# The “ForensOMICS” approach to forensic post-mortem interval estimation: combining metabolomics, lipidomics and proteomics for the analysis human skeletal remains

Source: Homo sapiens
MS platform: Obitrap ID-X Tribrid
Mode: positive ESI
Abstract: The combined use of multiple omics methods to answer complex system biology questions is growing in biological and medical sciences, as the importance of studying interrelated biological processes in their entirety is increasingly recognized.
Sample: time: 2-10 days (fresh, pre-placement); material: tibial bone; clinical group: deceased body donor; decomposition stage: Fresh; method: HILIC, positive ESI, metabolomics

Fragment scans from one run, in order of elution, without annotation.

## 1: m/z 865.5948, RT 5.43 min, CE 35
mz,intensity
104.091,50
107.144,45
113.931,46
133.085,100
149.929,59
213.757,66
324.085,75
368.760,84
496.525,80
502.088,84
711.668,82
814.308,90

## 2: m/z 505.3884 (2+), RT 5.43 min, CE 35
mz,intensity
105.929,10
127.299,12
128.542,9
133.085,80
134.089,12
152.634,12
173.458,100
173.467,25
177.111,51
199.125,18
221.138,38
228.637,13
328.364,15
362.223,16
399.271,17
444.966,13
464.523,16
527.109,16
609.152,15
614.676,16
649.673,15
962.867,16

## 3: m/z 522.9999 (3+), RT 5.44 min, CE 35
mz,intensity
133.085,35
142.923,9
148.950,10
149.558,10
173.455,60
173.465,100
177.111,20
187.292,13
193.932,10
195.428,10
256.165,11
256.876,10
260.303,11
277.114,11
399.246,11
436.925,11
623.294,12
789.953,16
1386.271,17

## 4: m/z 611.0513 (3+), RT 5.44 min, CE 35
mz,intensity
156.498,6
173.462,100
177.112,10
178.348,8
186.695,8
191.098,7
206.701,7
221.137,8
222.725,8
236.779,9
288.966,10
298.161,8
326.481,7
406.900,9
428.231,9
433.184,8
471.017,10
529.336,8
944.277,8
979.664,10
1609.130,9

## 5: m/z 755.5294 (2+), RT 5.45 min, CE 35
mz,intensity
133.085,73
140.982,42
141.184,36
147.338,35
147.348,59
147.357,69
147.367,66
147.376,46
147.386,36
150.145,37
156.637,37
159.195,38
168.947,36
173.460,100
184.849,37
215.235,41
234.385,44
312.017,42
357.998,48
419.487,46
467.990,47
1353.963,52

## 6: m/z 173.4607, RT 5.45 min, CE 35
mz,intensity
55.467,39
74.811,42
77.106,40
80.612,51
94.569,56
105.541,45
128.006,44
138.471,47
146.167,42
165.453,43
173.465,100

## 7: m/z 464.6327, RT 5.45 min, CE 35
mz,intensity
73.028,35
82.092,30
89.059,100
133.085,43
153.845,26
182.202,26
313.153,28
356.690,34
394.455,27

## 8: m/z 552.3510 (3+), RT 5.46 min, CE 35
mz,intensity
136.600,20
143.137,18
156.612,18
173.454,45
173.466,78
173.494,21
177.111,100
221.138,42
247.358,22
260.478,25
264.709,27
265.397,21
282.831,25
314.027,22
316.839,29
485.889,30
535.325,23
535.457,52
921.522,30
1614.224,29

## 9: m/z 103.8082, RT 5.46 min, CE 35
mz,intensity
58.065,27
59.073,6
60.080,100

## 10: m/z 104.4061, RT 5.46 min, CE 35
mz,intensity
58.065,54
59.073,7
60.080,100

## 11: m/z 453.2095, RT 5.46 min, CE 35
mz,intensity
109.151,21
163.937,20
227.239,20
288.274,22
323.671,23
355.926,23
453.209,100

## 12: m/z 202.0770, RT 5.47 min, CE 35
mz,intensity
54.948,3
55.396,3
59.172,3
59.232,3
59.738,3
63.689,3
79.140,3
79.442,3
97.405,3
101.587,3
105.444,3
107.503,3
139.964,3
173.462,6
202.077,100

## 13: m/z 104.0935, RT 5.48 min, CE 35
mz,intensity
58.065,25
59.073,5
60.080,100

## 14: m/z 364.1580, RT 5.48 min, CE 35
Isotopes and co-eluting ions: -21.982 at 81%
mz,intensity
86.090,9
149.095,9
264.049,9
346.146,14
364.158,100

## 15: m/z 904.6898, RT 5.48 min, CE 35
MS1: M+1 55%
mz,intensity
133.085,91
165.959,63
217.149,65
223.025,61
226.888,70
410.715,81
436.195,86
551.052,100
567.179,79
579.439,71

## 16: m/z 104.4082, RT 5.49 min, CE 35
mz,intensity
58.065,26
59.073,6
60.080,100

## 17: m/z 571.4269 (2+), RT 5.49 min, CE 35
mz,intensity
118.113,15
133.085,100
134.088,18
139.295,15
141.151,15
155.097,15
162.593,17
173.457,55
173.468,33
177.111,24
182.008,15
193.333,15
203.973,15
221.137,20
243.685,18
268.400,17
310.411,18
325.963,19
428.763,21
563.416,34
680.411,24
738.944,20

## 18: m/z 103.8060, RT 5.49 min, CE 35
mz,intensity
58.065,21
59.073,6
60.080,100

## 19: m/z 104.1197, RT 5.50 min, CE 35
mz,intensity
58.065,26
59.073,6
60.080,100

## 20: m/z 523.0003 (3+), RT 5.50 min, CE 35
mz,intensity
133.085,100
134.305,23
147.320,20
147.347,30
147.356,55
147.365,53
147.375,35
159.811,28
165.435,27
173.458,46
173.466,24
177.111,55
300.041,28
346.952,30
398.757,32
885.019,37
1429.933,33

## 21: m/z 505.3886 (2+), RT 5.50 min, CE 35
mz,intensity
99.233,9
100.350,10
101.287,9
103.477,9
115.711,11
133.085,100
173.458,41
173.465,18
177.111,53
180.822,14
221.137,22
401.355,20
457.606,17
481.759,17
503.305,18
711.658,20

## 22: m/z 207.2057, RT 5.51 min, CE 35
mz,intensity
60.080,6
104.106,100
173.460,14

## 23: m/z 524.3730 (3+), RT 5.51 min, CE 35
mz,intensity
132.379,33
133.085,93
158.731,37
169.339,47
173.457,100
197.618,41
207.266,43
283.175,56
292.683,44
424.972,63
437.779,46
507.424,84
613.190,55
801.200,46
818.834,47
1004.373,59
1095.017,53

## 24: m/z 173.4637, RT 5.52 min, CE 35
mz,intensity
52.595,14
62.137,15
65.777,16
66.047,17
75.225,18
75.231,17
84.296,16
111.614,16
113.800,16
130.122,16
133.266,18
147.288,18
147.295,16
158.935,16
173.463,100
173.468,14

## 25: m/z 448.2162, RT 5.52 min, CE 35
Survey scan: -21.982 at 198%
mz,intensity
79.011,22
89.968,21
109.141,20
295.028,19
348.182,21
448.216,100

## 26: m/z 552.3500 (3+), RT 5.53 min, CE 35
mz,intensity
172.939,24
173.454,85
173.467,100
177.111,60
194.323,25
199.124,28
211.414,25
216.324,29
221.137,65
245.317,27
250.755,27
283.175,34
379.215,28
447.833,25
448.474,27
500.600,27
527.561,29
535.455,92
660.016,38
751.298,29

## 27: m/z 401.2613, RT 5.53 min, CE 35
mz,intensity
93.894,90
108.085,100
115.108,89
166.911,88
267.726,90
312.797,95

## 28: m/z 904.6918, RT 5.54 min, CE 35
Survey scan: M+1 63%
mz,intensity
128.057,35
133.085,100
143.086,34
160.106,39
182.897,36
190.839,37
195.137,45
229.292,57
292.052,50
415.382,49
900.688,47

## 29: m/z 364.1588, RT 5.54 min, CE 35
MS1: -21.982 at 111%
mz,intensity
61.068,12
68.047,10
105.895,12
151.096,13
205.124,12
290.053,12
364.158,100

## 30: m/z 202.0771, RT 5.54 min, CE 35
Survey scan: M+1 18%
mz,intensity
52.208,3
54.337,3
84.988,3
99.847,3
109.169,3
147.334,4
147.343,3
147.353,7
147.363,6
147.372,5
158.762,4
159.553,4
172.183,4
173.457,5
173.465,4
189.490,4
202.077,100

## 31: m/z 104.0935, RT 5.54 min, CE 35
mz,intensity
58.065,37
59.073,7
60.080,100

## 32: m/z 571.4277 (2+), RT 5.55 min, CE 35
mz,intensity
117.090,14
133.085,100
133.253,12
134.088,12
168.784,13
171.925,12
173.464,19
177.111,46
190.211,15
221.137,20
288.476,14
356.719,15
386.425,14
428.762,21
439.304,16
460.947,16
481.163,16
642.961,16
643.902,15
852.677,16
925.369,17
1072.796,18

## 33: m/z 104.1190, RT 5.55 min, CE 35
mz,intensity
58.065,23
59.073,6
60.080,100

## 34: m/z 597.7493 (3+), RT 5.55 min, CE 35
mz,intensity
147.094,24
152.294,24
157.865,31
160.955,30
165.280,26
173.454,58
173.466,100
177.111,34
178.913,27
191.306,33
193.281,29
220.845,28
253.006,29
265.485,32
459.903,38
580.485,76
1273.738,40
1333.291,39

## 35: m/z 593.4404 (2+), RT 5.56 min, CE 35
mz,intensity
118.410,30
129.146,29
133.085,65
134.060,32
147.328,44
147.338,38
147.346,52
147.357,79
147.368,72
147.377,34
147.745,36
156.669,33
159.162,35
163.917,36
173.462,100
194.178,39
196.643,36
296.071,45
356.956,42
372.643,42
552.683,51
739.398,55

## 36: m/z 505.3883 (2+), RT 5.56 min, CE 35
mz,intensity
115.846,7
122.158,7
130.315,7
133.085,61
138.404,8
141.457,9
173.461,100
177.111,46
180.610,10
186.894,10
189.037,10
199.125,11
201.819,9
206.339,12
208.674,9
221.138,12
227.145,10
304.716,11
322.033,11
362.221,22
483.181,11
714.435,15

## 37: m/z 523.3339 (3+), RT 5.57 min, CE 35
mz,intensity
131.070,15
133.085,49
143.264,16
157.857,15
162.064,16
173.456,100
173.465,100
177.112,33
199.125,15
221.138,20
240.234,17
243.151,15
327.201,17
337.325,16
341.254,19
397.243,17
514.247,17
514.575,21
608.934,16
685.545,18
929.929,22
940.177,17

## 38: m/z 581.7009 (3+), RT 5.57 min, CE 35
mz,intensity
147.337,39
147.347,59
147.355,100
147.363,77
147.374,58
161.259,42
170.684,43
173.457,74
176.717,40
177.112,86
214.303,43
221.137,71
259.163,51
282.278,80
313.756,50
316.121,53
401.944,46
485.636,44
537.534,72
742.457,50
1257.926,55
1494.757,57

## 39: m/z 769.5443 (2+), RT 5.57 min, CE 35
mz,intensity
131.642,7
133.085,42
136.531,8
168.800,9
173.460,100
175.856,9
177.111,18
179.620,10
189.758,10
200.977,11
236.988,11
274.501,12
294.731,9
360.307,9
443.835,10
468.444,12
501.311,11
935.137,11
1249.441,13

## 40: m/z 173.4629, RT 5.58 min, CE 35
mz,intensity
52.804,8
56.904,7
65.151,8
66.932,8
74.727,9
83.286,8
89.961,9
125.335,8
125.745,9
133.539,8
173.463,100

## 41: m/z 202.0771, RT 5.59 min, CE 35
mz,intensity
55.902,3
55.904,5
78.077,3
89.924,3
202.077,100

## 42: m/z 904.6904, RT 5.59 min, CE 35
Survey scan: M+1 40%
mz,intensity
116.950,47
122.015,39
133.085,100
172.803,55
224.277,54
227.893,74
482.300,64
498.825,64
550.479,63
642.242,69
676.064,76
814.207,71
819.451,86

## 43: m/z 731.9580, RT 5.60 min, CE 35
mz,intensity
89.060,100
103.954,19
133.086,57
370.225,16
381.774,17
397.780,19
452.551,21
505.146,20
626.527,18
687.025,17

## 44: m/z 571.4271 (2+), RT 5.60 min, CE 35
mz,intensity
133.085,90
134.089,12
147.945,9
160.456,9
167.097,8
173.454,18
173.464,100
177.111,29
178.114,13
199.125,11
214.155,10
221.137,22
221.639,11
228.557,9
309.872,12
330.109,10
343.340,11
364.668,10
364.896,12
520.440,10
536.468,10
1128.711,14

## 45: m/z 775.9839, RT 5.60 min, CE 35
mz,intensity
89.059,100
133.085,63
140.162,30
153.152,26
199.005,27
485.400,34
647.551,36

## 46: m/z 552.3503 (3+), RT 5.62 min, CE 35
mz,intensity
147.337,28
147.345,49
147.354,61
147.362,47
147.371,39
147.379,34
173.459,52
177.111,81
199.124,37
205.941,28
212.340,29
219.426,27
221.138,76
334.617,31
335.630,34
535.456,100
660.353,31
683.098,32
831.689,31
839.897,29
964.934,40
1202.949,32

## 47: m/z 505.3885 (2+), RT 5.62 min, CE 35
mz,intensity
110.672,11
128.858,12
133.085,100
143.956,12
144.753,14
159.253,14
173.456,89
173.466,69
177.111,49
218.998,15
220.390,15
221.137,42
231.781,19
270.761,18
271.211,16
318.197,18
362.221,45
496.872,22
503.305,22
547.332,18
797.561,18
807.689,17

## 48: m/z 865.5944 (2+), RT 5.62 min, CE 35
mz,intensity
143.013,6
143.744,7
158.296,8
161.517,8
170.726,7
173.454,18
173.463,100
208.514,9
264.009,8
307.927,8
453.170,9
662.095,11
713.775,8
767.306,9
787.519,9
865.607,24
1001.765,10
1061.566,9

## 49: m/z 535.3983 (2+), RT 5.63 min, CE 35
mz,intensity
104.442,6
109.707,5
128.204,7
128.375,8
133.085,23
148.903,6
173.463,100
177.111,17
297.336,8
403.852,9
491.788,9
588.131,10
890.138,11

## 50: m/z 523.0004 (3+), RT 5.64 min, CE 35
mz,intensity
133.085,36
144.098,8
144.510,9
173.462,100
177.111,37
177.483,11
199.125,17
221.137,19
248.922,12
281.336,13
292.082,10
320.645,10
341.535,10
488.447,13
505.272,12
509.049,15
769.326,11
1036.955,15
1041.003,11
1075.783,12
1280.898,12

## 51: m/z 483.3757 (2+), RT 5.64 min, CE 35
mz,intensity
99.067,8
110.153,8
121.159,10
121.557,10
122.050,9
124.397,11
133.085,45
163.183,13
164.641,12
173.460,100
177.111,31
182.261,11
182.623,11
198.396,11
220.443,12
257.500,12
283.174,22
335.541,18
659.080,14
748.670,18

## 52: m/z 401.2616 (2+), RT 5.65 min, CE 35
mz,intensity
89.059,78
125.055,37
125.703,38
129.015,37
133.085,78
147.342,50
147.352,62
147.361,86
147.370,39
147.380,41
173.460,100
188.594,39
190.124,44
199.519,46
218.493,42
247.245,49
313.149,54
416.099,50
432.875,44
544.237,42
765.285,43
776.652,49

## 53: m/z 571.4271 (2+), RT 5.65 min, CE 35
mz,intensity
117.090,23
133.085,100
134.089,11
143.451,10
143.846,10
154.037,10
154.713,10
164.776,12
173.459,24
177.111,48
199.124,20
235.034,14
244.952,14
267.212,14
283.174,14
319.854,12
341.340,17
346.972,13
430.394,15
563.419,16
653.418,14
850.862,16

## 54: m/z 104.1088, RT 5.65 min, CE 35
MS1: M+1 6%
mz,intensity
58.065,16
59.073,3
60.080,52
104.106,100

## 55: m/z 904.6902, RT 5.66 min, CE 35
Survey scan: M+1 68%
mz,intensity
93.018,41
108.111,49
122.075,95
133.085,100
139.043,64
180.191,80
315.854,89
394.934,82

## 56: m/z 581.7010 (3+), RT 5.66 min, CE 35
mz,intensity
145.698,34
173.463,95
177.111,73
183.599,35
221.137,80
281.293,45
282.279,90
415.831,44
463.355,48
537.531,100
660.038,56
942.331,48

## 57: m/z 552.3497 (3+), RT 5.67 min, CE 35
mz,intensity
153.979,7
173.460,100
177.111,14
199.124,20
221.137,15
221.427,9
231.836,12
240.964,9
283.174,16
290.201,10
344.158,9
391.024,10
535.454,55
705.572,11
1326.310,14
1340.107,12
1621.717,11

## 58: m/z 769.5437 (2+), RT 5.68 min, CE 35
mz,intensity
130.606,5
133.085,11
139.153,6
139.290,6
173.460,100
177.112,9
188.554,6
207.182,6
220.843,6
241.059,7
263.544,7
293.137,6
298.380,7
433.862,7
507.920,8
934.274,8
1086.468,7
1449.577,8

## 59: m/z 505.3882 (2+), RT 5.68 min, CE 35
mz,intensity
133.085,41
145.018,6
146.759,6
148.661,6
160.944,6
167.370,6
168.778,6
173.461,100
177.111,24
183.211,6
190.709,7
196.525,6
199.125,8
221.639,7
250.702,7
264.766,8
282.083,7
361.091,8
362.221,20
461.651,7
503.305,9
635.383,8

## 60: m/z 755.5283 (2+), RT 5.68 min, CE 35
mz,intensity
133.085,100
139.715,47
147.340,41
147.347,63
147.355,97
147.364,76
147.372,64
165.880,49
173.462,85
175.650,40
177.111,76
181.220,45
186.628,42
189.088,39
262.578,60
278.642,47
318.051,60
342.499,50
551.611,52
709.310,49
1172.669,56
1249.400,53

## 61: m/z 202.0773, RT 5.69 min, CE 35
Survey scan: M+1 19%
mz,intensity
68.029,3
74.107,3
102.091,4
124.957,3
202.077,100

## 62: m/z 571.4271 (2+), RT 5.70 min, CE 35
mz,intensity
109.876,6
117.090,7
133.085,49
133.701,8
134.129,9
138.032,9
140.438,9
143.527,8
154.435,9
161.318,11
172.454,10
173.463,100
177.111,18
190.093,12
198.286,10
293.887,14
310.176,12
318.450,10
434.904,11
445.996,13
563.416,17
568.594,12

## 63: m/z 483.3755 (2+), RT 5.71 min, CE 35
mz,intensity
125.241,10
126.199,10
133.085,31
136.546,11
139.419,11
143.766,10
156.527,10
168.651,11
170.477,10
171.105,11
173.460,100
177.111,24
193.333,12
263.598,12
280.222,11
283.173,17
284.178,18
340.208,14
349.707,13
385.507,15
856.080,14
926.946,13
